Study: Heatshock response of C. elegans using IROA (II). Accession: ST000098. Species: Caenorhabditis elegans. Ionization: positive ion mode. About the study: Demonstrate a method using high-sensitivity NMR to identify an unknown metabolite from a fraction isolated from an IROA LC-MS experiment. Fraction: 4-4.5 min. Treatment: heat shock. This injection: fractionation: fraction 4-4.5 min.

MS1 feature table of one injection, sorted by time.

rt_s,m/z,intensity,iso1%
248,402.1143,7.2e5,-
248,128.1162,6.9e5,-
248,101.0790,4.8e6,-
248,120.0446,3.4e6,-
248,111.0392,2.9e6,-
248,259.0689,2.1e6,-
248,154.0693,1.6e6,-
248,843.3108,1.3e6,77
248,251.0418,8.9e5,-
248,864.3805,8.2e5,82
248,445.7517,6.5e5,-
248,210.1508,6.4e5,-
248,166.3827,6.4e5,-
248,154.1312,5.3e5,-
248,85.0778,5.3e5,-
248,159.0860,4.2e6,-
248,212.1578,2.6e6,-
248,219.1812,2.4e6,-
248,250.0386,2.1e6,-
248,218.1780,1.5e6,-
248,835.2840,1.4e6,80
248,556.1957,1.3e6,-
248,121.0479,1.3e6,-
248,286.1760,9.7e5,-
248,102.0824,8.5e5,-
248,138.1222,8.2e5,-
248,279.2086,7.8e5,-
248,855.3498,7.7e5,-
248,411.1452,7.5e5,-
248,863.3772,7.2e5,-
248,121.0396,7.2e5,-
248,258.5764,6.5e5,-
248,692.1860,6.4e5,-
248,299.2194,6.2e5,-
248,517.1486,5.6e5,-
248,165.0312,5.5e5,-
248,165.1335,5.3e5,-
248,127.0598,5.0e5,-
248,167.0841,5.1e6,-
248,215.1679,3.2e6,20
